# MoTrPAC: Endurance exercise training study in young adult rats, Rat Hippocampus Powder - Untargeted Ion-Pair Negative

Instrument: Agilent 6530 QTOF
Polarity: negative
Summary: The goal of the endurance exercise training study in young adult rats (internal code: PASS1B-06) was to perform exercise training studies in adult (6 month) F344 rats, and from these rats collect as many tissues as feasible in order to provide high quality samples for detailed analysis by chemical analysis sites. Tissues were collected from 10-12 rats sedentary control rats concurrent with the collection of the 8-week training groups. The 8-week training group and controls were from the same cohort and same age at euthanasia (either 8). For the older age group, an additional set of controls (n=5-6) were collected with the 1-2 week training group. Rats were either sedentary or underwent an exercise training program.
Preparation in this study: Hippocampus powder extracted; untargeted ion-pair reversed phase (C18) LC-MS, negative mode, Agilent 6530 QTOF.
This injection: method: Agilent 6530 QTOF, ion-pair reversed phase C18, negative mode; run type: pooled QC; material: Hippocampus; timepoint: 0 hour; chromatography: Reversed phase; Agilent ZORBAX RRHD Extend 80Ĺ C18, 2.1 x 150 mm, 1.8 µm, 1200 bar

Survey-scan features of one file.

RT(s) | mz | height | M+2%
914 | 255.233 | 7.4e3 | -
914 | 923.247 | 5.5e3 | -
914 | 546.303 | 5.4e3 | -
914 | 563.272 | 5.3e3 | -
915 | 583.337 | 7.5e4 | 7
915 | 580.362 | 5.3e4 | -
915 | 668.314 | 1.0e4 | -
915 | 544.328 | 9.9e3 | -
915 | 753.292 | 7.4e3 | -
915 | 687.385 | 6.9e3 | 11
915 | 838.269 | 5.8e3 | -
915 | 479.297 | 5.6e3 | -
915 | 662.365 | 5.5e3 | -
915 | 665.340 | 5.3e3 | -
916 | 528.310 | 1.2e4 | -
917 | 452.278 | 2.3e4 | -
917 | 537.257 | 4.8e3 | -
918 | 947.611 | 8.6e3 | 17
918 | 772.550 | 7.4e3 | -
918 | 59.015 | 6.2e3 | -
919 | 554.347 | 2.8e5 | 6
919 | 557.321 | 2.7e5 | 6
919 | 1052.653 | 5.1e4 | 19
919 | 636.349 | 2.4e4 | 8
919 | 1137.630 | 1.9e4 | 25
919 | 1049.678 | 1.7e4 | 23
919 | 722.534 | 1.2e4 | 12
919 | 437.291 | 1.1e4 | -
919 | 480.309 | 6.9e3 | -
919 | 227.202 | 6.1e3 | -
919 | 970.135 | 5.0e3 | -
919 | 721.328 | 4.9e3 | -
920 | 146.966 | 3.0e4 | -
920 | 642.299 | 2.8e4 | 8
920 | 639.324 | 2.0e4 | 7
920 | 812.254 | 1.5e4 | 10
920 | 897.231 | 1.0e4 | -
921 | 727.276 | 1.2e4 | -
921 | 1067.186 | 4.9e3 | 11
922 | 982.209 | 7.0e3 | 12
922 | 550.335 | 6.1e3 | 29
922 | 281.249 | 5.7e3 | -
923 | 973.627 | 5.0e3 | 27
924 | 478.294 | 3.4e4 | -
924 | 563.272 | 7.2e3 | -
925 | 1078.667 | 1.4e4 | 22
925 | 1163.646 | 6.6e3 | 22
926 | 583.337 | 1.2e5 | 7
926 | 580.362 | 9.4e4 | 7
926 | 662.365 | 9.3e3 | 20
926 | 665.341 | 8.8e3 | 15
926 | 1104.685 | 8.4e3 | 25
926 | 753.291 | 8.4e3 | -
926 | 774.566 | 6.9e3 | -
927 | 668.314 | 1.6e4 | 12
927 | 838.269 | 1.0e4 | 10
927 | 253.217 | 7.9e3 | -
927 | 923.247 | 7.1e3 | 11
927 | 1008.224 | 5.6e3 | -
928 | 848.581 | 1.3e4 | 20
928 | 822.568 | 8.8e3 | -
929 | 327.233 | 4.9e4 | 3
929 | 412.211 | 1.5e4 | -
929 | 409.237 | 1.0e4 | 7
929 | 677.455 | 5.1e3 | -
930 | 599.321 | 4.2e4 | 8
931 | 640.347 | 7.3e3 | -
931 | 684.298 | 7.0e3 | -
932 | 653.455 | 7.0e3 | -
933 | 824.582 | 1.5e4 | 16
933 | 436.283 | 1.3e4 | -
934 | 711.458 | 1.3e4 | 11
934 | 470.214 | 1.3e4 | -
934 | 798.565 | 1.1e4 | -
934 | 467.240 | 9.9e3 | -
934 | 473.188 | 7.2e3 | -
934 | 737.488 | 6.2e3 | -
935 | 303.234 | 4.4e5 | 3
935 | 629.455 | 1.2e5 | 11
935 | 388.211 | 6.8e4 | 4
935 | 607.473 | 6.5e4 | 12
935 | 473.283 | 4.9e4 | 6
935 | 385.236 | 3.4e4 | 4
935 | 714.433 | 1.5e4 | 15
935 | 955.676 | 1.4e4 | 23
936 | 524.300 | 1.6e4 | 8
938 | 601.419 | 6.4e3 | -
939 | 462.299 | 9.5e4 | 5
939 | 571.337 | 4.7e3 | -
940 | 279.233 | 7.5e4 | 2
940 | 547.277 | 2.4e4 | 7
940 | 605.455 | 2.3e4 | -
940 | 364.211 | 1.7e4 | -
940 | 361.237 | 1.5e4 | -
940 | 632.255 | 1.3e4 | 9
940 | 717.232 | 1.0e4 | 9
940 | 559.474 | 1.0e4 | -
940 | 802.209 | 9.3e3 | -
940 | 544.302 | 8.3e3 | -
940 | 887.186 | 7.0e3 | -
940 | 446.214 | 5.8e3 | -
940 | 1057.142 | 4.9e3 | -
941 | 581.455 | 1.5e4 | 18
941 | 972.165 | 7.0e3 | 11
944 | 329.249 | 7.1e3 | -
952 | 59.015 | 6.6e3 | -
953 | 1081.719 | 5.5e3 | 12
954 | 1166.696 | 4.7e3 | -
955 | 996.742 | 5.7e3 | -
957 | 735.243 | 6.8e3 | -
957 | 820.220 | 5.3e3 | -
957 | 905.198 | 4.8e3 | -
958 | 480.310 | 5.1e4 | 6
958 | 565.288 | 1.4e4 | 6
958 | 650.265 | 7.0e3 | -
958 | 562.314 | 5.8e3 | -
959 | 1003.673 | 5.3e3 | 26
960 | 664.381 | 1.0e4 | 11
961 | 585.353 | 1.6e5 | 6
961 | 582.378 | 1.1e5 | 6
961 | 670.331 | 2.4e4 | 9
961 | 840.285 | 1.9e4 | 11
961 | 925.263 | 1.4e4 | 14
961 | 755.307 | 1.3e4 | 9
961 | 1108.716 | 1.3e4 | 22
961 | 667.356 | 1.1e4 | -
961 | 1193.694 | 7.5e3 | 23
961 | 1180.195 | 7.4e3 | -
962 | 1010.240 | 1.1e4 | 12
962 | 1095.218 | 7.6e3 | -
963 | 778.597 | 4.1e4 | 13
963 | 337.236 | 2.3e4 | -
963 | 422.214 | 8.1e3 | -
963 | 860.600 | 7.6e3 | 15
963 | 863.576 | 5.0e3 | 22
964 | 255.234 | 2.5e5 | 2
964 | 511.474 | 5.3e4 | 9
964 | 533.456 | 3.9e4 | 7
964 | 340.211 | 2.3e4 | -
964 | 615.459 | 8.6e3 | 9
964 | 618.434 | 6.2e3 | 10
965 | 419.240 | 7.8e3 | -
967 | 611.368 | 5.8e3 | -
969 | 560.474 | 5.7e3 | -
970 | 559.471 | 9.5e3 | -
970 | 537.489 | 8.8e3 | 10
971 | 331.265 | 1.8e4 | -
971 | 804.613 | 1.2e4 | -
971 | 448.230 | 1.0e4 | -
971 | 635.502 | 6.2e3 | -
971 | 451.204 | 5.7e3 | -
972 | 281.249 | 2.7e5 | 2
972 | 563.505 | 5.8e4 | 9
972 | 585.487 | 4.6e4 | 10
972 | 366.227 | 3.4e4 | 4
972 | 363.252 | 2.9e4 | 3
972 | 667.490 | 8.9e3 | -
972 | 445.255 | 7.7e3 | -
972 | 670.464 | 6.5e3 | 18
978 | 464.315 | 1.9e4 | 8
978 | 549.293 | 4.8e3 | -
981 | 996.742 | 6.0e3 | -
985 | 826.786 | 6.4e3 | -
986 | 1081.719 | 6.1e3 | -
987 | 911.764 | 5.7e3 | -
988 | 470.262 | 6.6e3 | -
993 | 1062.020 | 1.2e4 | -
993 | 1073.011 | 6.3e3 | -
994 | 978.595 | 2.1e4 | 26
994 | 915.599 | 1.4e4 | 22
999 | 1166.697 | 5.4e3 | -
1004 | 793.581 | 5.2e3 | -
1005 | 793.536 | 8.3e3 | -
1021 | 671.522 | 1.3e4 | 10
1021 | 674.496 | 7.6e3 | -
1021 | 532.249 | 5.0e3 | -
1022 | 283.265 | 2.8e5 | 2
1022 | 567.537 | 5.8e4 | 8
1022 | 589.519 | 5.1e4 | 10
1022 | 368.243 | 4.2e4 | 3
1022 | 365.268 | 4.2e4 | 4
1022 | 951.898 | 2.6e4 | 33
1022 | 450.246 | 1.4e4 | -
1022 | 447.272 | 1.1e4 | -
1022 | 895.773 | 4.9e3 | 23
1022 | 1011.859 | 4.9e3 | 62
1023 | 453.221 | 5.3e3 | -
1023 | 529.275 | 4.8e3 | -
1026 | 916.473 | 2.0e4 | -
1028 | 309.280 | 1.7e4 | -
1030 | 1116.510 | 1.1e4 | -
1031 | 1063.027 | 5.3e4 | -
1031 | 1084.033 | 1.7e4 | -
1032 | 1074.019 | 2.3e4 | -
1032 | 793.535 | 8.3e3 | -
1032 | 793.581 | 6.6e3 | -
1032 | 1095.023 | 6.6e3 | -
1035 | 124.985 | 8.9e3 | -
1038 | 794.542 | 5.2e3 | -
1040 | 982.991 | 1.7e4 | -
